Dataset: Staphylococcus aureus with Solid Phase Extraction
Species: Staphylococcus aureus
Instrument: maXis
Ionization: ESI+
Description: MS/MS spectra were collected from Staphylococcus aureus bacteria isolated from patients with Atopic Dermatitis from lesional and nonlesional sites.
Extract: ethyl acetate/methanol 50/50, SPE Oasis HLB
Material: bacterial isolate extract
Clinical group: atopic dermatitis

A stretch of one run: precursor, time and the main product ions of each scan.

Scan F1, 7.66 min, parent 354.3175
peak,mass/charge,Intensity
1,93.039,158
2,173.079,118
3,177.080,138
4,222.049,115
5,230.136,180
6,264.130,135
7,267.249,155
8,294.260,115
9,315.298,115
10,331.304,771
11,332.321,191
12,333.312,315
13,352.186,186
14,354.322,999

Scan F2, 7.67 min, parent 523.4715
peak,mass/charge,Intensity
1,95.084,95
2,137.137,140
3,221.137,63
4,265.107,101
5,346.841,104
6,405.249,132
7,507.419,76
8,521.270,26
9,523.471,999

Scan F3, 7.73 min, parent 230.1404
peak,mass/charge,Intensity
1,203.086,999
2,206.039,999

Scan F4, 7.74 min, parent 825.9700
peak,mass/charge,Intensity
1,245.909,177
2,259.961,189
3,270.935,286
4,274.953,250
5,327.302,201
6,335.139,218
7,335.902,197
8,359.921,214
9,367.281,205
10,378.231,286
11,424.209,197
12,468.796,193
13,562.960,226
14,825.973,999

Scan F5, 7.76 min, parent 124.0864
peak,mass/charge,Intensity
1,123.044,35
2,123.095,37
3,123.965,123
4,124.032,25
5,124.087,999

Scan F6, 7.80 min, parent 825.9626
peak,mass/charge,Intensity
1,211.940,238
2,216.988,209
3,230.935,148
4,347.942,191
5,580.926,155
6,581.954,209
7,586.259,166
8,693.937,263
9,695.931,144
10,732.732,191
11,765.012,148
12,768.510,162
13,783.477,180
14,825.962,999

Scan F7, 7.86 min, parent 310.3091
peak,mass/charge,Intensity
1,97.100,766
2,111.077,493
3,123.041,616
4,163.143,520
5,177.161,520
6,200.856,684
7,211.153,698
8,240.231,370
9,254.245,548
10,269.092,479
11,270.283,999
12,271.258,726
13,275.264,397
14,292.188,370

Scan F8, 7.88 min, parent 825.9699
peak,mass/charge,Intensity
1,263.900,104
2,333.902,92
3,337.904,82
4,357.894,180
5,360.891,77
6,378.892,134
7,423.178,89
8,423.343,92
9,442.005,136
10,557.237,82
11,591.979,116
12,693.943,126
13,693.963,106
14,825.971,999

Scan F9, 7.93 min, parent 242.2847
peak,mass/charge,Intensity
1,205.051,999

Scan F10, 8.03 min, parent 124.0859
peak,mass/charge,Intensity
1,123.090,185
2,123.966,43
3,124.038,145
4,124.086,999

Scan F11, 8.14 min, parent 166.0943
peak,mass/charge,Intensity
1,124.088,116
2,166.097,999

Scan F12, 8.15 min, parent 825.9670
peak,mass/charge,Intensity
1,184.890,128
2,214.950,146
3,244.906,152
4,245.890,146
5,336.972,149
6,450.864,134
7,551.497,125
8,565.927,112
9,584.953,140
10,736.492,140
11,752.534,112
12,822.035,115
13,823.523,179
14,825.958,999

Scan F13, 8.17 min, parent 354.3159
peak,mass/charge,Intensity
1,113.076,110
2,123.042,98
3,131.067,140
4,183.213,83
5,227.093,86
6,290.147,81
7,313.289,312
8,314.287,81
9,331.301,999
10,332.299,201
11,332.317,164
12,351.977,76
13,352.181,137
14,354.321,537

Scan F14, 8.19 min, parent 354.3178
peak,mass/charge,Intensity
1,95.016,233
2,101.076,229
3,103.073,276
4,121.070,167
5,131.084,193
6,147.086,425
7,251.253,182
8,313.298,272
9,314.303,153
10,328.960,156
11,331.305,999
12,332.310,233
13,347.767,156
14,354.318,726

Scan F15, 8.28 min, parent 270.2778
peak,mass/charge,Intensity
1,233.071,98
2,270.280,999

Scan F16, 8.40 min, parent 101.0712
peak,mass/charge,Intensity
1,100.113,199
2,101.071,999

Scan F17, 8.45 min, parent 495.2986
peak,mass/charge,Intensity
1,171.027,57
2,199.050,25
3,229.111,26
4,243.257,38
5,265.178,15
6,284.808,24
7,305.104,24
8,366.167,17
9,379.161,20
10,452.299,30
11,464.456,27
12,473.337,17
13,493.563,18
14,495.299,999

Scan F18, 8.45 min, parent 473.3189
peak,mass/charge,Intensity
1,249.065,268
2,301.062,87
3,302.879,47
4,305.124,323
5,306.145,100
6,361.193,350
7,362.154,74
8,362.188,187
9,363.198,42
10,395.191,103
11,417.253,346
12,418.242,62
13,471.328,279
14,473.318,999

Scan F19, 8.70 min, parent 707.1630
peak,mass/charge,Intensity
1,80.947,437
2,148.060,375
3,151.155,455
4,189.162,464
5,203.124,482
6,233.178,526
7,287.011,375
8,295.117,687
9,300.065,999
10,341.011,384
11,355.058,375
12,499.692,553
13,540.365,384
14,641.907,393

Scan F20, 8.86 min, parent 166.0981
peak,mass/charge,Intensity
1,124.057,70
2,124.089,130
3,166.100,999

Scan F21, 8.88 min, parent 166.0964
peak,mass/charge,Intensity
1,124.087,327
2,166.095,999

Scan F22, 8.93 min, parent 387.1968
peak,mass/charge,Intensity
1,284.814,127
2,340.925,88
3,371.219,90
4,385.187,113
5,385.253,118
6,387.198,999

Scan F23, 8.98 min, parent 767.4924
peak,mass/charge,Intensity
1,87.041,98
2,101.072,121
3,175.135,76
4,198.973,357
5,251.176,71
6,327.299,77
7,350.246,74
8,475.196,74
9,475.251,109
10,580.526,134
11,593.554,63
12,594.485,64
13,765.495,74
14,767.482,999

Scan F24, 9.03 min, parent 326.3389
peak,mass/charge,Intensity
1,125.136,87
2,256.259,152
3,257.268,68
4,268.143,166
5,306.238,70
6,308.318,155
7,326.340,999

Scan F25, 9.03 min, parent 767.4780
peak,mass/charge,Intensity
1,87.043,191
2,117.089,96
3,175.113,98
4,176.996,96
5,195.004,115
6,198.972,619
7,216.985,255
8,233.182,91
9,295.119,89
10,431.228,84
11,451.209,133
12,475.240,118
13,596.560,109
14,767.479,999

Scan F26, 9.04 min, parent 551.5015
peak,mass/charge,Intensity
1,95.056,65
2,95.087,205
3,109.103,65
4,111.116,107
5,123.121,57
6,137.126,52
7,225.216,67
8,229.088,49
9,236.244,45
10,284.301,53
11,340.972,49
12,467.272,57
13,549.354,31
14,551.501,999

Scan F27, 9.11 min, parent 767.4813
peak,mass/charge,Intensity
1,162.905,109
2,198.970,611
3,199.982,142
4,203.122,131
5,216.993,221
6,233.193,237
7,292.215,106
8,343.218,101
9,425.199,123
10,434.782,101
11,497.218,158
12,579.562,109
13,593.536,221
14,767.481,999

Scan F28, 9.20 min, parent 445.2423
peak,mass/charge,Intensity
1,107.968,40
2,149.023,63
3,284.806,201
4,310.276,195
5,341.189,105
6,359.085,115
7,387.382,204
8,399.233,115
9,401.239,99
10,443.335,99
11,445.241,999

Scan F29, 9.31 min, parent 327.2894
peak,mass/charge,Intensity
1,123.117,100
2,237.115,54
3,325.197,43
4,327.286,999

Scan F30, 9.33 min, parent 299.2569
peak,mass/charge,Intensity
1,111.116,999
2,156.074,679
3,167.977,207
4,297.245,811

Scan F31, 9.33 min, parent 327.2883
peak,mass/charge,Intensity
1,95.083,209
2,139.134,233
3,163.109,171
4,233.204,240
5,282.819,48
6,283.152,164
7,327.288,999

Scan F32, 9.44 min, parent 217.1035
peak,mass/charge,Intensity
1,141.070,239
2,199.083,105
3,217.103,999

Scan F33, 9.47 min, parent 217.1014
peak,mass/charge,Intensity
1,152.946,115
2,217.101,999

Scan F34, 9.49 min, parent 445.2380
peak,mass/charge,Intensity
1,140.901,141
2,178.886,76
3,223.068,100
4,235.166,106
5,274.952,60
6,285.142,97
7,341.179,114
8,357.902,49
9,400.239,81
10,443.258,179
11,445.242,999

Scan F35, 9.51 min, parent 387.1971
peak,mass/charge,Intensity
1,159.070,229
2,182.196,115
3,193.148,201
4,321.964,111
5,341.178,154
6,342.176,115
7,346.968,103
8,364.990,146
9,385.180,190
10,385.244,371
11,385.283,379
12,387.197,999

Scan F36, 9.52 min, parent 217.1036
peak,mass/charge,Intensity
1,155.084,61
2,161.120,113
3,215.124,160
4,217.104,999

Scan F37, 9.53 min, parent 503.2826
peak,mass/charge,Intensity
1,98.068,277
2,139.114,191
3,195.071,239
4,203.110,196
5,265.190,139
6,399.238,182
7,419.146,325
8,420.912,315
9,439.101,163
10,457.273,210
11,501.366,124
12,503.276,999

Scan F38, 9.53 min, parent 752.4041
peak,mass/charge,Intensity
1,331.141,41
2,471.148,69
3,579.533,41
4,580.536,63
5,632.438,56
6,654.344,35
7,693.349,206
8,694.343,100
9,696.350,67
10,709.379,999
11,710.378,477
12,711.383,612
13,712.381,374
14,713.374,65

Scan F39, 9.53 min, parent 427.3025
peak,mass/charge,Intensity
1,253.132,790
2,269.997,895
3,316.963,552
4,341.055,746
5,425.286,999

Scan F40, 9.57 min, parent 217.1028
peak,mass/charge,Intensity
1,140.766,76
2,200.208,51
3,217.103,999

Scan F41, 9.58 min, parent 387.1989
peak,mass/charge,Intensity
1,113.065,156
2,297.097,105
3,339.339,72
4,344.188,107
5,385.260,186
6,387.194,999

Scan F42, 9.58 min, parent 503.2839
peak,mass/charge,Intensity
1,82.988,94
2,235.093,107
3,237.126,114
4,253.005,164
5,321.207,179
6,343.225,137
7,399.196,67
8,403.220,107
9,447.408,124
10,457.277,104
11,471.294,70
12,484.982,99
13,501.360,137
14,503.286,999

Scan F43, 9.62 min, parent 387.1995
peak,mass/charge,Intensity
1,98.984,130
2,240.004,81
3,278.186,149
4,327.157,112
5,330.809,78
6,339.346,42
7,341.190,37
8,341.682,44
9,342.197,159
10,342.766,105
11,384.964,90
12,385.245,130
13,385.269,120
14,387.200,999

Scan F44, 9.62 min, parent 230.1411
peak,mass/charge,Intensity
1,213.186,193
2,230.139,999

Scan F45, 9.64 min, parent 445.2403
peak,mass/charge,Intensity
1,312.167,125
2,341.099,153
3,347.105,91
4,355.391,91
5,360.020,84
6,378.859,37
7,380.818,63
8,382.170,63
9,399.213,203
10,421.998,58
11,443.298,84
12,443.337,37
13,445.243,999

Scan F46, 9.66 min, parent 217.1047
peak,mass/charge,Intensity
1,135.925,214
2,217.106,999

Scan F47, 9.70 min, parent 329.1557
peak,mass/charge,Intensity
1,109.101,131
2,200.120,121
3,265.867,137
4,265.889,202
5,281.898,124
6,282.279,150
7,283.146,127
8,284.137,183
9,326.991,108
10,327.107,55
11,327.335,114
12,329.154,999

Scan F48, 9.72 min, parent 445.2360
peak,mass/charge,Intensity
1,302.125,27
2,399.228,51
3,400.247,88
4,401.233,95
5,442.408,97
6,443.076,69
7,445.236,999

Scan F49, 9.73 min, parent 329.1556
peak,mass/charge,Intensity
1,255.115,118
2,265.853,164
3,307.068,185
4,327.161,171
5,327.215,157
6,329.159,999

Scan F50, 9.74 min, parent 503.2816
peak,mass/charge,Intensity
1,227.026,336
2,283.131,178
3,327.713,86
4,457.269,211
5,458.270,53
6,469.093,183
7,487.269,178
8,501.249,149
9,501.329,226
10,503.280,999

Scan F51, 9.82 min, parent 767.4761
peak,mass/charge,Intensity
1,176.987,64
2,181.118,49
3,198.973,381
4,231.152,66
5,233.117,82
6,278.271,56
7,321.246,56
8,327.292,85
9,416.038,63
10,424.177,44
11,497.220,101
12,567.334,56
13,765.468,49
14,767.479,999

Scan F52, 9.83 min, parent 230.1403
peak,mass/charge,Intensity
1,148.088,864
2,156.978,999

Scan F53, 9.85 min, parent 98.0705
peak,mass/charge,Intensity
1,97.042,64
2,98.069,999
3,98.244,54

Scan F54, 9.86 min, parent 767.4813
peak,mass/charge,Intensity
1,175.136,62
2,184.888,44
3,198.974,502
4,315.223,52
5,334.920,48
6,343.230,73
7,423.190,74
8,432.872,71
9,452.215,58
10,476.245,67
11,608.402,47
12,647.558,48
13,750.462,52
14,767.479,999

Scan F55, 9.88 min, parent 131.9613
peak,mass/charge,Intensity
1,103.956,207
2,121.944,124
3,121.967,999
4,124.135,39
5,131.962,122

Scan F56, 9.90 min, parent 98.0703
peak,mass/charge,Intensity
1,97.076,408
2,98.070,999
3,98.188,18

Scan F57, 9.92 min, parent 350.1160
peak,mass/charge,Intensity
1,210.007,41
2,227.035,53
3,229.014,80
4,231.013,37
5,251.031,40
6,268.018,38
7,268.060,787
8,269.062,135
9,270.057,256
10,309.085,999
11,310.090,154
12,311.045,33
13,311.086,376

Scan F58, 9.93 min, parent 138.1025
peak,mass/charge,Intensity
1,96.218,51
2,138.102,999

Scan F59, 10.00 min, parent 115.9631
peak,mass/charge,Intensity
1,115.042,110
2,115.964,999
